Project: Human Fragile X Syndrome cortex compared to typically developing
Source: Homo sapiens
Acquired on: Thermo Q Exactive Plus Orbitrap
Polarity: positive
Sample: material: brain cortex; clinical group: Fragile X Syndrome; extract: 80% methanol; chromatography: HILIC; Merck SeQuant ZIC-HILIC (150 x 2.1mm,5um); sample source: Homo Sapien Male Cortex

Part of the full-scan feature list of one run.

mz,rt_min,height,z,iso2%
592.933,9.69,2.2e5,-,-
203.007,9.69,1.8e5,-,-
712.365,9.69,1.2e5,-,-
97.029,9.69,8.7e4,-,-
146.980,9.71,3.4e5,-,-
209.059,9.71,3.4e5,-,-
219.134,9.71,3.1e5,-,-
221.077,9.71,2.9e5,-,-
217.082,9.71,2.6e5,-,-
144.102,9.71,2.2e5,-,-
248.088,9.71,2.1e5,-,-
381.118,9.71,1.1e5,-,-
126.091,9.71,8.2e4,-,-
268.102,9.71,8.1e4,-,-
621.819,9.73,2.2e5,-,-
677.494,9.73,8.6e4,-,-
105.954,9.73,7.0e4,-,-
710.077,9.76,6.5e5,-,-
176.961,9.76,5.5e5,-,-
256.928,9.76,2.6e5,-,-
678.922,9.76,8.3e4,-,-
285.121,9.76,7.9e4,-,-
233.125,9.76,7.2e4,-,-
621.193,9.78,4.9e5,-,-
416.860,9.78,3.8e5,-,-
290.146,9.78,2.8e5,-,-
592.807,9.78,2.2e5,-,-
109.029,9.78,1.7e5,-,-
124.059,9.78,1.4e5,-,-
306.095,9.78,1.3e5,-,-
594.308,9.78,1.2e5,-,-
198.076,9.78,1.1e5,-,-
152.071,9.78,9.9e4,-,-
234.110,9.78,9.2e4,-,-
267.064,9.81,3.4e5,-,-
278.994,9.81,1.3e5,-,-
414.884,9.81,1.2e5,-,-
618.448,9.81,9.5e4,-,-
710.791,9.81,8.4e4,-,-
336.894,9.83,2.8e5,-,-
